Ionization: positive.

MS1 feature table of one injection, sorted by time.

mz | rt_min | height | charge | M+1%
561.514 | 16.39 | 2.1e1 | - | -
925.623 | 16.39 | 1.8e1 | - | -
661.634 | 16.39 | 1.7e1 | - | -
534.494 | 16.40 | 3.0e1 | - | -
674.643 | 16.40 | 2.8e1 | - | -
612.531 | 16.40 | 2.2e1 | - | -
186.983 | 16.40 | 2.0e1 | - | -
627.553 | 16.40 | 1.8e1 | - | -
523.502 | 16.40 | 1.8e1 | - | -
645.612 | 16.40 | 1.8e1 | - | -
100.510 | 16.40 | 2.7e1 | - | -
628.565 | 16.40 | 2.7e1 | - | -
508.473 | 16.40 | 2.4e1 | - | -
105.959 | 16.40 | 1.5e1 | - | -
113.014 | 16.40 | 1.5e1 | - | -
678.667 | 16.41 | 3.3e1 | - | -
551.527 | 16.41 | 2.9e1 | - | -
577.548 | 16.41 | 2.6e1 | - | -
663.445 | 16.41 | 2.1e1 | - | -
102.083 | 16.41 | 1.2e1 | - | -
632.602 | 16.42 | 4.2e1 | - | -
562.531 | 16.42 | 3.9e1 | - | -
357.260 | 16.42 | 3.6e1 | - | -
644.613 | 16.42 | 3.3e1 | - | -
553.541 | 16.42 | 3.3e1 | - | -
881.597 | 16.42 | 2.8e1 | - | -
485.360 | 16.42 | 2.7e1 | - | -
672.647 | 16.42 | 2.6e1 | - | -
136.021 | 16.42 | 1.9e1 | - | -
730.719 | 16.42 | 1.3e1 | - | -
694.733 | 16.42 | 1.3e1 | - | -
705.723 | 16.42 | 1.3e1 | - | -
548.513 | 16.43 | 3.9e1 | - | -
565.542 | 16.43 | 3.2e1 | - | -
603.565 | 16.43 | 2.6e1 | - | -
111.520 | 16.43 | 2.3e1 | - | -
141.959 | 16.43 | 2.1e1 | - | -
486.494 | 16.43 | 1.0e1 | - | -
146.980 | 16.44 | 3.4e1 | - | -
619.588 | 16.44 | 2.9e1 | - | -
570.457 | 16.44 | 2.0e1 | - | -
575.523 | 16.45 | 3.0e1 | - | -
676.666 | 16.45 | 2.9e1 | - | -
837.557 | 16.45 | 2.5e1 | - | -
468.391 | 16.45 | 1.8e1 | - | -
619.437 | 16.46 | 2.3e1 | - | -
505.438 | 16.46 | 1.8e1 | - | -
524.513 | 16.46 | 4.5e1 | - | -
540.537 | 16.46 | 3.3e1 | - | -
637.635 | 16.46 | 3.1e1 | - | -
700.674 | 16.46 | 2.5e1 | - | -
407.331 | 16.46 | 2.1e1 | - | -
335.278 | 16.46 | 1.6e1 | - | -
336.316 | 16.46 | 1.5e1 | - | -
543.449 | 16.46 | 1.1e1 | - | -
686.639 | 16.47 | 2.8e1 | - | -
577.395 | 16.47 | 2.4e1 | - | -
523.486 | 16.47 | 2.2e1 | - | -
626.656 | 16.47 | 1.7e1 | - | -
182.193 | 16.48 | 4.7e1 | - | -
596.607 | 16.48 | 4.5e1 | - | -
385.294 | 16.48 | 3.3e1 | - | -
489.335 | 16.48 | 2.9e1 | - | -
313.235 | 16.48 | 2.9e1 | - | -
615.534 | 16.48 | 2.6e1 | - | -
545.458 | 16.48 | 2.4e1 | - | -
496.470 | 16.48 | 2.3e1 | - | -
441.341 | 16.48 | 2.3e1 | - | -
223.989 | 16.48 | 1.2e1 | - | -
261.133 | 16.48 | 9.7e0 | - | -
644.601 | 16.49 | 3.2e1 | - | -
549.508 | 16.49 | 2.9e1 | - | -
445.314 | 16.49 | 2.8e1 | - | -
510.494 | 16.49 | 2.6e1 | - | -
506.469 | 16.49 | 2.3e1 | - | -
509.472 | 16.49 | 1.7e1 | - | -
136.025 | 16.49 | 1.6e1 | - | -
171.148 | 16.49 | 1.1e1 | - | -
511.516 | 16.49 | 1.0e1 | - | -
338.346 | 16.50 | 4.7e1 | - | -
647.634 | 16.50 | 2.3e1 | - | -
646.629 | 16.51 | 3.4e1 | - | -
630.592 | 16.51 | 2.7e1 | - | -
273.171 | 16.51 | 2.2e1 | - | -
751.514 | 16.51 | 1.5e1 | - | -
550.520 | 16.51 | 4.5e1 | - | -
576.538 | 16.51 | 4.5e1 | - | -
749.532 | 16.51 | 3.6e1 | 1 | 59
537.513 | 16.51 | 2.6e1 | - | -
601.541 | 16.51 | 2.5e1 | - | -
553.545 | 16.51 | 2.2e1 | - | -
631.607 | 16.51 | 1.8e1 | - | -
670.632 | 16.51 | 1.5e1 | - | -
514.529 | 16.51 | 1.4e1 | - | -
648.642 | 16.52 | 4.1e1 | - | -
540.544 | 16.52 | 3.6e1 | - | -
649.634 | 16.52 | 3.5e1 | - | -
623.616 | 16.52 | 2.3e1 | - | -
598.619 | 16.52 | 1.3e1 | - | -
147.941 | 16.52 | 1.0e1 | - | -
146.983 | 16.53 | 4.4e1 | - | -
595.596 | 16.53 | 3.2e1 | - | -
103.957 | 16.53 | 2.7e1 | - | -
520.467 | 16.53 | 2.1e1 | - | -
182.969 | 16.53 | 1.9e1 | - | -
538.522 | 16.54 | 4.4e1 | - | -
563.521 | 16.54 | 2.8e1 | - | -
184.984 | 16.54 | 2.7e1 | - | -
102.133 | 16.54 | 2.6e1 | - | -
651.655 | 16.54 | 2.6e1 | - | -
523.500 | 16.54 | 2.2e1 | - | -
702.681 | 16.54 | 2.1e1 | - | -
105.954 | 16.54 | 1.3e1 | - | -
465.416 | 16.54 | 1.0e1 | - | -
182.191 | 16.55 | 4.3e1 | - | -
676.657 | 16.55 | 3.3e1 | - | -
586.522 | 16.55 | 2.4e1 | - | -
716.697 | 16.55 | 2.2e1 | - | -
633.421 | 16.55 | 1.1e1 | - | -
338.337 | 16.56 | 4.4e1 | 1 | 34
596.598 | 16.56 | 4.1e1 | - | -
705.514 | 16.56 | 3.8e1 | - | -
602.563 | 16.56 | 3.5e1 | - | -
511.493 | 16.56 | 2.0e1 | - | -
112.088 | 16.56 | 1.8e1 | - | -
643.578 | 16.56 | 1.6e1 | - | -
589.537 | 16.57 | 3.0e1 | - | -
615.562 | 16.57 | 2.4e1 | - | -
626.534 | 16.57 | 1.6e1 | - | -
506.462 | 16.57 | 1.5e1 | - | -
259.156 | 16.57 | 7.5e0 | - | -
618.594 | 16.57 | 4.7e1 | - | -
610.620 | 16.57 | 4.0e1 | - | -
559.487 | 16.57 | 2.7e1 | - | -
694.470 | 16.57 | 1.6e1 | - | -
129.989 | 16.57 | 1.5e1 | - | -
688.488 | 16.57 | 1.3e1 | - | -
596.611 | 16.58 | 4.2e1 | - | -
519.453 | 16.58 | 1.8e1 | - | -
357.261 | 16.59 | 4.4e1 | - | -
664.676 | 16.59 | 2.8e1 | - | -
538.532 | 16.60 | 4.0e1 | - | -
616.579 | 16.60 | 3.9e1 | - | -
589.556 | 16.60 | 2.7e1 | - | -
688.667 | 16.60 | 2.0e1 | - | -
694.719 | 16.60 | 1.6e1 | - | -
583.591 | 16.61 | 2.5e1 | - | -
545.475 | 16.61 | 1.9e1 | - | -
363.305 | 16.61 | 9.1e0 | - | -
634.614 | 16.62 | 4.2e1 | - | -
593.571 | 16.62 | 3.6e1 | - | -
548.508 | 16.62 | 3.0e1 | - | -
635.628 | 16.62 | 2.9e1 | - | -
139.988 | 16.62 | 1.6e1 | - | -
662.647 | 16.62 | 3.8e1 | - | -
690.675 | 16.62 | 2.4e1 | - | -
546.496 | 16.62 | 2.3e1 | - | -
555.563 | 16.62 | 2.0e1 | - | -
625.638 | 16.62 | 1.9e1 | - | -
380.329 | 16.62 | 1.6e1 | - | -
100.508 | 16.62 | 1.6e1 | - | -
648.624 | 16.63 | 3.9e1 | - | -
399.307 | 16.63 | 3.1e1 | - | -
215.132 | 16.63 | 9.1e0 | - | -
574.523 | 16.64 | 4.0e1 | - | -
540.548 | 16.64 | 3.9e1 | - | -
313.237 | 16.64 | 3.4e1 | - | -
607.580 | 16.64 | 3.3e1 | - | -
764.499 | 16.64 | 1.7e1 | - | -
512.514 | 16.65 | 2.8e1 | - | -
542.553 | 16.65 | 2.3e1 | - | -
597.498 | 16.65 | 1.7e1 | - | -
576.539 | 16.66 | 4.5e1 | - | -
624.628 | 16.66 | 4.2e1 | - | -
644.608 | 16.66 | 3.0e1 | - | -
652.676 | 16.66 | 2.6e1 | - | -
575.526 | 16.66 | 2.5e1 | - | -
539.535 | 16.66 | 2.5e1 | - | -
485.377 | 16.67 | 3.4e1 | - | -
496.476 | 16.67 | 3.0e1 | - | -
659.642 | 16.67 | 1.4e1 | - | -
544.475 | 16.67 | 1.4e1 | - | -
608.599 | 16.68 | 4.7e1 | - | -
564.538 | 16.68 | 4.4e1 | - | -
702.672 | 16.68 | 2.5e1 | - | -
250.179 | 16.68 | 2.0e1 | - | -
170.098 | 16.68 | 1.4e1 | - | -
366.324 | 16.68 | 9.1e0 | - | -
577.388 | 16.68 | 1.9e1 | - | -
518.472 | 16.68 | 1.6e1 | - | -
621.599 | 16.69 | 2.4e1 | - | -
112.086 | 16.69 | 2.1e1 | - | -
630.593 | 16.70 | 3.2e1 | - | -
102.125 | 16.70 | 2.3e1 | - | -
597.609 | 16.70 | 2.2e1 | - | -
663.445 | 16.70 | 2.2e1 | - | -
645.588 | 16.70 | 2.1e1 | - | -
708.516 | 16.70 | 1.6e1 | - | -
689.672 | 16.70 | 1.2e1 | - | -
478.427 | 16.70 | 9.2e0 | - | -
167.033 | 16.71 | 4.7e1 | - | -
385.290 | 16.71 | 3.4e1 | - | -
635.632 | 16.71 | 2.5e1 | - | -
129.989 | 16.71 | 1.8e1 | - | -
438.381 | 16.71 | 1.5e1 | - | -
625.524 | 16.71 | 1.3e1 | - | -
610.610 | 16.72 | 3.6e1 | - | -
660.631 | 16.72 | 3.3e1 | - | -
567.562 | 16.72 | 3.0e1 | - | -
445.315 | 16.73 | 3.3e1 | - | -
652.660 | 16.73 | 3.1e1 | - | -
355.280 | 16.73 | 1.7e1 | - | -
149.938 | 16.73 | 1.5e1 | - | -
765.547 | 16.73 | 1.3e1 | - | -
596.603 | 16.73 | 4.3e1 | - | -
436.341 | 16.73 | 3.1e1 | - | -
487.356 | 16.73 | 2.7e1 | - | -
642.593 | 16.73 | 2.6e1 | - | -
672.644 | 16.73 | 2.3e1 | - | -
751.512 | 16.73 | 1.9e1 | - | -
684.638 | 16.73 | 1.7e1 | - | -
564.549 | 16.74 | 4.7e1 | - | -
646.621 | 16.74 | 4.6e1 | - | -
568.580 | 16.74 | 4.1e1 | - | -
611.616 | 16.74 | 1.8e1 | - | -
566.568 | 16.75 | 4.6e1 | - | -
401.287 | 16.75 | 4.2e1 | - | -
674.644 | 16.75 | 3.0e1 | - | -
603.565 | 16.75 | 2.1e1 | - | -
577.413 | 16.75 | 1.8e1 | - | -
504.441 | 16.75 | 9.1e0 | - | -
648.637 | 16.76 | 4.5e1 | 1 | 49
576.541 | 16.76 | 4.3e1 | - | -
562.522 | 16.76 | 4.2e1 | - | -
548.520 | 16.76 | 3.7e1 | - | -
217.100 | 16.76 | 3.0e1 | - | -
489.345 | 16.76 | 2.5e1 | - | -
619.586 | 16.76 | 2.2e1 | - | -
615.555 | 16.76 | 2.1e1 | - | -
517.368 | 16.76 | 1.6e1 | - | -
380.338 | 16.76 | 1.5e1 | - | -
581.576 | 16.77 | 3.6e1 | - | -
607.590 | 16.77 | 2.9e1 | - | -
498.491 | 16.77 | 1.9e1 | - | -
545.465 | 16.77 | 1.6e1 | - | -
644.595 | 16.78 | 3.5e1 | - | -
624.643 | 16.78 | 3.3e1 | - | -
684.617 | 16.78 | 2.8e1 | - | -
633.617 | 16.78 | 2.3e1 | - | -
568.563 | 16.79 | 4.2e1 | - | -
146.985 | 16.79 | 3.0e1 | - | -
658.631 | 16.79 | 2.8e1 | - | -
522.487 | 16.79 | 2.5e1 | - | -
583.576 | 16.79 | 2.5e1 | - | -
429.231 | 16.79 | 1.9e1 | - | -
493.458 | 16.79 | 8.1e0 | - | -
632.600 | 16.79 | 4.6e1 | - | -
538.525 | 16.79 | 4.2e1 | - | -
616.572 | 16.79 | 3.9e1 | - | -
652.645 | 16.79 | 3.6e1 | - | -
548.505 | 16.79 | 3.6e1 | - | -
567.559 | 16.79 | 3.1e1 | - | -
577.548 | 16.79 | 2.9e1 | - | -
537.514 | 16.79 | 2.8e1 | - | -
658.618 | 16.79 | 2.7e1 | - | -
371.299 | 16.79 | 2.6e1 | - | -
638.204 | 16.79 | 1.9e1 | - | -
484.477 | 16.79 | 1.1e1 | - | -
467.415 | 16.79 | 1.0e1 | - | -
636.640 | 16.80 | 4.4e1 | - | -
678.685 | 16.80 | 3.0e1 | - | -
686.647 | 16.80 | 2.2e1 | - | -
577.375 | 16.80 | 1.9e1 | - | -
662.646 | 16.81 | 4.4e1 | - | -
610.623 | 16.81 | 3.7e1 | - | -
672.631 | 16.81 | 3.2e1 | - | -
670.609 | 16.81 | 3.0e1 | - | -
520.475 | 16.81 | 2.4e1 | - | -
679.697 | 16.81 | 2.1e1 | - | -
636.632 | 16.82 | 4.7e1 | - | -
574.535 | 16.82 | 3.6e1 | - | -
522.502 | 16.82 | 3.5e1 | - | -
570.577 | 16.82 | 2.4e1 | - | -
341.270 | 16.82 | 2.1e1 | - | -
112.089 | 16.82 | 1.9e1 | - | -
521.471 | 16.82 | 1.9e1 | - | -
614.554 | 16.83 | 3.2e1 | - | -
485.369 | 16.83 | 1.7e1 | - | -
228.193 | 16.83 | 8.1e0 | - | -
510.490 | 16.84 | 4.0e1 | - | -
588.540 | 16.84 | 3.6e1 | - | -
593.564 | 16.84 | 3.4e1 | - | -
577.529 | 16.84 | 2.8e1 | - | -
663.451 | 16.84 | 2.7e1 | - | -
650.653 | 16.84 | 4.3e1 | - | -
579.553 | 16.84 | 4.1e1 | - | -
574.528 | 16.84 | 3.5e1 | - | -
525.519 | 16.84 | 2.0e1 | - | -
545.457 | 16.84 | 1.9e1 | - | -
519.461 | 16.84 | 1.8e1 | - | -
547.496 | 16.85 | 2.4e1 | - | -
532.461 | 16.85 | 1.7e1 | - | -
589.529 | 16.86 | 2.8e1 | - | -
146.979 | 16.86 | 2.6e1 | - | -
659.492 | 16.86 | 1.5e1 | - | -
660.636 | 16.87 | 4.4e1 | - | -
357.267 | 16.87 | 4.0e1 | - | -
654.677 | 16.87 | 1.3e1 | - | -
833.620 | 16.87 | 8.1e0 | - | -
610.611 | 16.88 | 4.6e1 | - | -
579.561 | 16.88 | 3.5e1 | - | -
605.584 | 16.88 | 3.1e1 | - | -
702.683 | 16.88 | 2.2e1 | - | -
489.331 | 16.88 | 2.0e1 | - | -
694.487 | 16.88 | 1.8e1 | - | -
440.356 | 16.88 | 1.7e1 | - | -
733.536 | 16.88 | 1.6e1 | - | -
335.278 | 16.88 | 1.5e1 | - | -
681.703 | 16.88 | 1.4e1 | - | -
687.578 | 16.88 | 1.1e1 | - | -
648.629 | 16.89 | 4.7e1 | - | -
602.557 | 16.89 | 4.2e1 | - | -
635.625 | 16.89 | 3.1e1 | - | -
560.489 | 16.89 | 3.0e1 | - | -
551.539 | 16.89 | 2.7e1 | - | -
569.572 | 16.89 | 1.7e1 | - | -
523.503 | 16.90 | 3.2e1 | - | -
588.531 | 16.90 | 3.1e1 | - | -
690.677 | 16.90 | 3.0e1 | - | -
537.514 | 16.90 | 2.8e1 | - | -
601.541 | 16.90 | 2.7e1 | - | -
560.521 | 16.90 | 2.2e1 | - | -
666.673 | 16.90 | 3.1e1 | - | -
522.492 | 16.90 | 2.9e1 | - | -
129.991 | 16.90 | 2.1e1 | - | -
712.666 | 16.90 | 2.0e1 | - | -
516.432 | 16.90 | 1.3e1 | - | -
217.106 | 16.91 | 3.2e1 | - | -
443.332 | 16.91 | 2.8e1 | - | -
551.521 | 16.91 | 2.7e1 | - | -
613.542 | 16.91 | 2.6e1 | - | -
512.512 | 16.91 | 2.5e1 | - | -
533.471 | 16.91 | 2.4e1 | - | -
704.681 | 16.91 | 2.3e1 | - | -
584.596 | 16.91 | 2.1e1 | - | -
719.543 | 16.91 | 1.9e1 | - | -
585.481 | 16.91 | 1.6e1 | - | -
408.347 | 16.91 | 1.2e1 | - | -
582.588 | 16.92 | 4.7e1 | - | -
596.605 | 16.92 | 4.5e1 | - | -
610.633 | 16.92 | 3.8e1 | - | -
586.525 | 16.92 | 2.9e1 | - | -
534.487 | 16.92 | 2.7e1 | - | -
543.436 | 16.92 | 2.1e1 | - | -
504.449 | 16.92 | 1.5e1 | - | -
663.699 | 16.92 | 1.4e1 | - | -
550.533 | 16.93 | 4.3e1 | - | -
520.481 | 16.93 | 2.4e1 | - | -
535.483 | 16.93 | 2.4e1 | - | -
665.443 | 16.93 | 1.4e1 | - | -
441.309 | 16.93 | 1.3e1 | - | -
705.519 | 16.94 | 2.8e1 | - | -
250.173 | 16.94 | 1.7e1 | - | -
506.469 | 16.94 | 1.7e1 | - | -
414.267 | 16.95 | 3.6e1 | - | -
543.111 | 16.95 | 2.8e1 | - | -
599.517 | 16.95 | 2.4e1 | - | -
639.644 | 16.95 | 2.2e1 | - | -
533.375 | 16.95 | 1.8e1 | - | -
494.465 | 16.95 | 1.8e1 | - | -
555.558 | 16.95 | 1.6e1 | - | -
693.693 | 16.95 | 1.3e1 | - | -
704.693 | 16.95 | 2.3e1 | - | -
171.150 | 16.95 | 1.1e1 | - | -
112.016 | 16.95 | 1.0e1 | - | -
663.477 | 16.96 | 3.6e1 | - | -
619.586 | 16.96 | 2.8e1 | - | -
551.528 | 16.96 | 2.8e1 | - | -
429.316 | 16.96 | 2.7e1 | - | -
601.537 | 16.96 | 1.8e1 | - | -
124.090 | 16.96 | 1.6e1 | - | -
170.096 | 16.96 | 1.1e1 | - | -
664.657 | 16.97 | 3.9e1 | - | -
721.569 | 16.97 | 3.4e1 | - | -
535.496 | 16.97 | 2.8e1 | - | -
609.606 | 16.97 | 2.7e1 | - | -
313.235 | 16.97 | 2.6e1 | - | -
673.613 | 16.97 | 2.3e1 | - | -
559.490 | 16.97 | 2.2e1 | - | -
438.386 | 16.97 | 1.6e1 | - | -
750.529 | 16.97 | 1.5e1 | - | -
662.646 | 16.98 | 4.3e1 | - | -
638.641 | 16.98 | 3.8e1 | - | -
359.229 | 16.98 | 1.3e1 | - | -
538.535 | 16.99 | 4.7e1 | - | -
406.330 | 16.99 | 4.1e1 | - | -
656.585 | 16.99 | 2.3e1 | - | -
399.302 | 17.00 | 3.3e1 | - | -
589.534 | 17.00 | 2.8e1 | - | -
521.477 | 17.00 | 1.9e1 | - | -
